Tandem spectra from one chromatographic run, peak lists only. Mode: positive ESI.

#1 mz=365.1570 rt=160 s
strong (>30%): 363.163 365.156
medium (5-30%): 305.155

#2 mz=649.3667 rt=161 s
strong (>30%): 407.239 371.218 323.197 389.228
medium (5-30%): 408.243 230.139 245.186 324.200 212.128 372.223 164.107 196.132 390.233 353.207
weak (<5%): 210.113 409.246 231.143 277.193 325.209

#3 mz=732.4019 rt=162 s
strong (>30%): 407.240 371.217 323.197
medium (5-30%): 389.226 408.243 245.188 230.137 196.133 324.196 164.106 494.222 286.140 353.207 372.222 408.215 390.233 490.274 194.118 212.128 406.234 201.122 277.183
weak (<5%): 488.266 210.115 409.247 263.172 415.206 492.203

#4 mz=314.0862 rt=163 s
strong (>30%): 281.107 314.086 253.112
medium (5-30%): 110.070 123.079 282.112 124.085 122.070 251.097 144.048 254.115 263.103 283.098
weak (<5%): 111.075 225.077 163.099 142.032 283.123 139.097 204.115 116.070 132.066 255.113 249.138 137.081 197.082 303.175 160.081

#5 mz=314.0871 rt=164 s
strong (>30%): 281.106 314.086 253.110
medium (5-30%): 123.078 110.071 282.109 144.047 122.069 139.095 251.095 254.116 116.072 263.098 223.100
weak (<5%): 138.065 225.078 167.090 124.084 255.107 163.098 312.123 283.101 235.104 173.095 127.087 221.141 249.129 204.115

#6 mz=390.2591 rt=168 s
strong (>30%): 371.228 133.085 89.059
medium (5-30%): 177.112 372.231 388.254 221.138
weak (<5%): 373.233 327.202 283.173 178.115 134.088 265.164

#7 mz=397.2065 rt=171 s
strong (>30%): 351.204 229.154 397.206 395.220
medium (5-30%): 266.112 183.148 359.118 178.087 86.095 133.083 150.066 379.203 223.140 103.037 191.094 352.205 155.083 182.054 261.148 277.102 147.063 197.138 339.657 120.082 123.073 133.057 312.189 380.189

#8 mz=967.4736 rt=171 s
strong (>30%): 967.475 682.340
medium (5-30%): 353.217 171.077 183.152 683.345 381.214 438.233 268.129 723.365 410.238 245.110 456.205 666.337 213.122 302.135 512.273 438.209 286.139 439.238 724.374 569.294 667.352 354.221 211.145
weak (<5%): 132.065 480.255 684.346

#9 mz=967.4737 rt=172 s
strong (>30%): 967.475 682.341
medium (5-30%): 171.076 353.219 245.112 381.213 683.345 183.149 723.367 666.345 438.235 268.130 410.238 302.137 512.273
weak (<5%): 382.218 724.376 667.347 143.081 569.297 456.207 684.338 246.117 286.137 795.433 354.223 553.266 240.171

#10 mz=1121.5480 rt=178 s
strong (>30%): 1121.547 399.186
medium (5-30%): 836.419 456.204 666.346 837.423 286.141 353.217 381.209 171.077 400.189 268.131 723.369 213.126 668.347 667.333
weak (<5%): 638.334 438.190 338.149 173.088 287.140 457.227 618.318 354.228 143.083 341.141 392.206 838.431

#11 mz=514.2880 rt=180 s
strong (>30%): 229.154
medium (5-30%): 230.157 514.287 511.226 511.274 512.280 512.232 120.080 241.115
weak (<5%): 235.107 286.138 173.092 211.110 410.183 86.096 187.068 495.246 159.079 404.165 221.087 499.266 114.054 231.159 207.094 217.050 495.175 170.058 215.136

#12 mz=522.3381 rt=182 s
strong (>30%): 503.306 520.333 133.085 89.059
medium (5-30%): 504.309 177.112 221.137
weak (<5%): 522.338 265.164 505.311 309.190 459.279 134.089 415.254 353.218 87.043

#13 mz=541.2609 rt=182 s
strong (>30%): 541.262
weak (<5%): 189.083 539.270 215.081 170.060 286.139 281.110 311.177 539.224 173.087 146.057 230.135 171.110 207.062 177.111 368.096 341.140 407.219 156.082 164.102 531.746 412.184 438.694 194.116 357.215 155.081 253.111 312.172

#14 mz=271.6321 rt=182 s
strong (>30%): 249.116 233.070 189.042 207.053 251.080 227.102 183.081 196.085 163.028
medium (5-30%): 218.100 161.061 145.016 205.090 89.058 240.118 174.077 234.068 86.097 152.065 225.067 182.075 251.114 139.057 131.061 132.059 222.024 226.139 249.160

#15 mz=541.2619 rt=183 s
strong (>30%): 539.267 541.261
medium (5-30%): 481.261
weak (<5%): 482.263 454.237

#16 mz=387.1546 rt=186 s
strong (>30%): 224.091
medium (5-30%): 387.155 136.075 178.088 225.093 151.075 86.095 123.045 229.152
weak (<5%): 297.150 132.043 385.189 339.201 226.104 244.051 156.076 261.087 174.973 371.223 179.111 385.277 127.119 154.167 182.076 198.093 220.001 340.186 231.168

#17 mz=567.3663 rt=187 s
strong (>30%): 564.359 547.332 565.362 89.059 133.085 548.335
medium (5-30%): 177.111 221.138 549.341
weak (<5%): 87.043 265.164 134.088 175.096 90.062 309.190 503.305 131.070 353.218 178.115 327.203

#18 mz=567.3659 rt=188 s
strong (>30%): 564.359 547.333 565.362 89.059 133.085 548.337
medium (5-30%): 177.111 221.138 549.337
weak (<5%): 293.160 87.044 134.088 503.305 178.114 265.163 309.191 131.069 175.096 459.283 90.062

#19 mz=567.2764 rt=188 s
strong (>30%): 564.358 547.332 565.362 89.059 133.085
medium (5-30%): 548.335 177.111 567.279 293.161 549.340 221.137
weak (<5%): 87.043 353.216 265.163 309.188 178.116 134.071 175.095 264.097

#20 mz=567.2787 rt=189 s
strong (>30%): 564.358 547.332 133.085 567.278 565.362 89.059 293.160
medium (5-30%): 548.333 134.071 177.111 294.165 247.153 236.104 221.134 549.340
weak (<5%): 381.174 547.273 264.100 441.265 162.068 353.209 135.056 450.205 503.303 132.063 337.109 153.067 90.063

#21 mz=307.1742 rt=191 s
strong (>30%): 89.059 307.172 133.084 144.077 138.092 305.158 166.092 177.112 136.069
medium (5-30%): 234.159 91.057 86.033 188.110 245.081 84.049 188.070 240.801 276.093 173.073 237.117 80.055 182.075 205.082 305.037 164.074 292.207 81.027 149.011

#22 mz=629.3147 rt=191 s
strong (>30%): 629.316 627.319
medium (5-30%): 569.314 302.127 245.110
weak (<5%): 171.082 286.141 213.122 116.068 132.066 353.214 229.109 303.134 570.318 310.213 571.275 143.081 355.168 183.148 486.240 543.282 86.092 620.287 397.158 381.209 513.215 572.263 189.087

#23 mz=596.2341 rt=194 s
strong (>30%): 596.234 280.133 594.218
medium (5-30%): 281.138 282.072 318.112 300.086 234.095 143.043 255.056 319.117 593.356 369.143 272.091 206.097 133.083 305.125 290.119 170.059 594.356 158.098 237.049 594.283 293.160 434.167 593.299 254.078 593.223

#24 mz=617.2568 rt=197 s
strong (>30%): 170.059 617.257 540.007 301.154
medium (5-30%): 614.341 247.931 558.015 477.986 171.062 246.921 393.974 485.203 289.946 300.080 274.927 227.926 245.936 287.951 475.996 290.925 413.977 169.076 267.942 229.925 455.983 351.964 331.949 269.937

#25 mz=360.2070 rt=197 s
strong (>30%): 89.058 133.085 188.104 144.077 351.200 166.090 177.112 210.118 337.169 232.125
medium (5-30%): 175.099 351.702 168.104 142.121 201.099 206.081 163.028 283.172 116.072 122.028 221.154 343.152 161.132 337.676 155.077 168.080 255.138 208.052

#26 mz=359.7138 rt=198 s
strong (>30%): 89.058 133.085 166.089 188.102 351.200 144.076 210.118
medium (5-30%): 177.111 232.128 351.702 254.144 233.070 340.710 221.139 337.168 163.027 90.062 175.097 207.051 321.122 337.670 161.066
weak (<5%): 87.044 102.069 131.071 187.025 189.043 167.088

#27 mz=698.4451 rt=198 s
strong (>30%): 696.439
medium (5-30%): 679.412 133.085 89.059 177.112 680.416 698.443
weak (<5%): 87.044 221.140

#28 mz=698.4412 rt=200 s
strong (>30%): 696.438
medium (5-30%): 89.059 679.411 133.085 177.111 698.448 680.411
weak (<5%): 87.043 131.067 134.090 221.135 681.424

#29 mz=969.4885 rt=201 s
strong (>30%): 969.489 399.225 229.155
medium (5-30%): 400.226 571.273 286.174 458.189 286.132 543.274 512.297 258.147 155.079 355.165 240.136 684.360 401.233
weak (<5%): 171.079 430.193 553.262 190.081 230.161 572.285 241.114 353.221 145.060 525.267 268.129 211.104

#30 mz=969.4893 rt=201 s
strong (>30%): 969.492 399.223
medium (5-30%): 229.156 400.226 571.269 286.174 543.269
weak (<5%): 458.197 525.267 171.076 286.134 353.220 512.307 230.160 258.145 401.228 241.120 268.129 155.080 741.336 173.054 544.272 553.274 684.358 240.136 354.204 287.147 430.194

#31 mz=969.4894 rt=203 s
strong (>30%): 399.224 969.487 229.154
medium (5-30%): 286.178 400.223 571.265 543.273 171.074 286.135 268.127 401.224 155.082 458.188
weak (<5%): 544.283 684.370 512.315 353.216 173.055 281.113 354.147 440.175 496.206 966.384 127.046 230.159 288.078 500.268 304.157

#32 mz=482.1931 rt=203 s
strong (>30%): 280.134 482.193
medium (5-30%): 281.136 185.056 465.161 480.238 144.079 158.096 203.064 235.095 252.102 157.060 130.061 317.112 306.112 480.172 251.094 307.141 318.114 258.114 151.075 266.116 342.179 234.091 236.070 469.204 139.051 184.077

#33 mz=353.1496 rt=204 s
strong (>30%): 280.134 353.152 266.117 234.090
medium (5-30%): 250.084 279.127 151.076 281.136 204.080 203.079 222.089 262.123 233.082 159.092 206.095 134.097 191.075 216.083 194.096 252.104 251.097 89.059 309.164 278.120 180.076 158.092 205.085 237.074

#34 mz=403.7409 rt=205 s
strong (>30%): 89.059 133.085 177.112 166.089 395.228 188.103
medium (5-30%): 384.237 221.139 210.115 144.076 232.128 384.739 395.729 199.123 243.152 254.144 385.240 155.096 265.167 393.243 396.224 392.751
weak (<5%): 134.089 276.153 381.198 87.044 80.053 124.076

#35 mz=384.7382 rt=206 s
strong (>30%): 133.085 89.059 177.112
medium (5-30%): 102.068 155.099 124.081 146.093 80.053 221.139 168.105 134.088 199.125 178.113 90.061
weak (<5%): 175.093 87.043 314.083 325.713 130.065 309.183 268.156 356.115 120.075 222.080 183.052 307.179 135.090 132.103

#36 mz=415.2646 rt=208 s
strong (>30%): 133.085 89.059 177.111
medium (5-30%): 221.139 199.126 144.076 155.100 166.092 188.104 406.248 178.114 243.149 146.092 413.210 406.755 265.166 102.066 80.054 124.082 134.089
weak (<5%): 210.118 90.062 87.044 117.089 283.174 131.071 407.244 175.095

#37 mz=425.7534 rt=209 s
strong (>30%): 89.059 133.085 417.241 177.111 166.090 188.105 144.076 406.250 232.129
medium (5-30%): 210.115 221.135 417.741 415.263 199.121 243.153 254.147 414.764 102.067 406.747 265.164 362.229 262.124 134.087 418.235 146.100 155.096 207.053 87.042

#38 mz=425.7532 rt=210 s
strong (>30%): 89.059 133.085 177.111 188.103 166.091
medium (5-30%): 406.248 221.140 155.097 210.116 417.238 417.743 414.760 102.067 199.126 103.041 107.072 178.116 276.157 243.150 134.088 195.102 164.105 232.128 423.221 424.225 146.095 87.045 423.148

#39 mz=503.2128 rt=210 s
strong (>30%): 170.059
medium (5-30%): 503.218 301.152 171.063 326.088 328.078 327.092 142.064 501.307
weak (<5%): 169.077 302.158 133.085 184.076 291.121 185.052 486.300 372.214 436.201 203.069 486.772 130.048 500.267 501.241 328.156 467.287 116.069 203.009 223.080

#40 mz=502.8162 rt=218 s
strong (>30%): 133.085 89.058 177.112 221.138
medium (5-30%): 501.259 243.155 199.122 166.090 146.094 155.098 265.166 134.086 90.063 494.303 500.753 188.105 500.301 309.189 175.098 219.124 87.045 291.116 178.115 494.804
weak (<5%): 131.070 482.257 326.091 144.076

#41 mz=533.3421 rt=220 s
strong (>30%): 89.058 133.085 524.830 177.112 525.334 527.307 221.138
medium (5-30%): 516.318 527.810 525.831 533.344 188.101 193.050 516.823 210.116 199.125 166.088 243.154 295.692 144.077 254.143 184.075 87.043 232.127 124.081 102.066 149.022 265.164

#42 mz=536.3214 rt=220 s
strong (>30%): 133.085 89.059 177.112 193.050 527.307
medium (5-30%): 221.137 536.322 524.831 527.806 166.089 525.331 188.104 519.242 254.140 525.833 243.151 232.130 184.074 516.320 533.345 265.165 194.057 520.241 124.079 210.117 102.067 80.054 144.076

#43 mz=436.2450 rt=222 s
strong (>30%): 436.243 220.133
medium (5-30%): 337.176 221.135 275.107 277.153 338.176 178.088 291.173 434.192 192.101 193.123 191.094 165.091 305.148
weak (<5%): 434.270 278.158 89.058 167.090 247.140 147.082 164.066 308.182 323.168 390.174 213.068 216.100 291.087

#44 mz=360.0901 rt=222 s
strong (>30%): 360.090 273.057
medium (5-30%): 274.057 133.089 299.077 225.087 281.163 177.021
weak (<5%): 259.055 287.073 129.104 152.026 211.079 257.030 319.687 325.168 152.063 246.123 258.046 232.031 246.053 262.063 250.040 288.084 110.008 282.180 343.060 113.035

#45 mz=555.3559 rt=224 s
strong (>30%): 133.085 89.059 546.838 177.111 555.355 549.323 221.137 547.346
medium (5-30%): 549.822 538.331 265.165 188.101 254.140 538.832 553.189 175.098 166.094 178.116 80.054 243.152 199.126 397.239 155.095 295.700 309.183 375.049 232.128 298.168

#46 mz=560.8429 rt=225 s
strong (>30%): 133.085 89.059 177.111 193.049
medium (5-30%): 221.139 124.080 199.125 155.099 243.153 80.053 265.166 558.834 149.022 102.066 549.322 131.069 309.189 90.063 549.821 166.090 134.089 87.042 175.098 103.036
weak (<5%): 146.093 557.823 168.106 188.101

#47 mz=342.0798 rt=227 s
strong (>30%): 342.081 324.071
medium (5-30%): 326.067 203.038 168.069 297.055 176.025 262.088 325.071 289.101 298.056 296.051 205.034
weak (<5%): 204.039 304.057 283.045 288.095 141.056 249.092 116.072 270.044 169.068 271.038 140.024 133.044 177.133 93.032 277.051

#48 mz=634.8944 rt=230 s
strong (>30%): 133.084 89.058 177.113 221.138 634.893
medium (5-30%): 633.344 243.149 117.090 265.167 626.391 295.693 102.067 155.099 632.363 188.105 353.212 309.198 156.082 87.042 178.116 199.125 80.053 166.092 254.139 131.065 280.138 134.090 415.257

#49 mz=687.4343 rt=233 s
strong (>30%): 687.433 133.084 678.920 89.059
medium (5-30%): 679.423 177.113 681.402 679.918 681.897 144.077 221.139 670.430 166.088 87.040 175.095 309.191 272.161 276.156
weak (<5%): 295.685 670.353 131.067 289.170 682.405 684.391 678.796 80.055 312.222 179.120

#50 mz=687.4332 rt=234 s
strong (>30%): 687.437 89.058 133.085 679.425
medium (5-30%): 221.136 681.406 177.110 678.925 679.920 124.080 230.151 684.403 671.418 276.158 685.360 134.089 459.346 281.109 649.357 380.161 508.160 245.143 304.060 681.890

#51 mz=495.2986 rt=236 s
strong (>30%): 414.338 396.326
medium (5-30%): 415.340 495.297 397.330 133.085 89.058 177.112 416.343 166.090
weak (<5%): 221.137 188.101 144.078 124.079 210.115

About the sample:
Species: Homo sapiens
MS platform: maXis impact HD
Sample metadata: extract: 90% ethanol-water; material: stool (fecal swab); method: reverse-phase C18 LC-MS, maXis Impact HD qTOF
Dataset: American Gut Phase 1 - Metabolomics
MassIVE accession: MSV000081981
